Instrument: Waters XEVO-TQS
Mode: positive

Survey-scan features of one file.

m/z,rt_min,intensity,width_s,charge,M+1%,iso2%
571.283,9.63,1.9e7,24,-,-,-
571.091,9.63,1.8e7,22,-,-,-
571.027,9.63,1.8e7,26,-,-,-
358.697,9.63,1.7e7,7,-,-,-
798.895,9.63,1.5e7,6,-,-,-
570.835,9.65,2.2e7,30,-,-,-
571.411,9.65,2.2e7,23,-,-,-
571.347,9.65,2.0e7,22,-,-,-
571.667,9.65,1.7e7,14,-,-,-
571.731,9.65,1.3e7,7,-,-,-
268.306,9.67,1.6e7,24,-,-,-
571.155,9.68,2.0e7,26,-,-,-
570.963,9.74,1.9e7,14,-,-,-
798.959,9.81,1.3e7,11,-,-,-
305.628,9.88,1.7e7,21,-,-,-
761.707,9.88,1.3e7,13,-,-,-
762.027,9.91,1.5e7,16,-,-,-
798.959,9.98,1.3e7,7,-,-,-
835.506,10.02,1.6e7,15,-,-,-
459.903,10.02,1.4e7,10,-,-,-
359.594,10.04,2.1e7,22,-,-,-
683.298,10.04,2.0e7,32,-,-,-
835.442,10.09,1.7e7,14,-,-,-
542.606,10.09,1.4e7,6,-,-,-
516.618,10.14,1.7e7,20,-,-,-
848.179,10.16,2.6e7,28,-,-,-
849.332,10.16,2.3e7,5,-,-,-
849.268,10.16,2.3e7,8,-,-,-
848.884,10.16,2.2e7,17,-,-,-
796.399,10.18,2.0e7,12,-,-,-
796.463,10.18,1.9e7,20,-,-,-
796.207,10.18,1.9e7,13,-,-,-
541.966,10.18,1.8e7,11,-,-,-
796.335,10.20,2.0e7,18,-,-,-
796.527,10.20,2.0e7,14,-,-,-
796.271,10.20,1.9e7,16,-,-,-
687.331,10.20,1.9e7,42,-,-,-
796.143,10.20,1.9e7,16,-,-,-
796.591,10.20,1.7e7,19,-,-,-
239.818,10.20,1.6e7,13,-,-,-
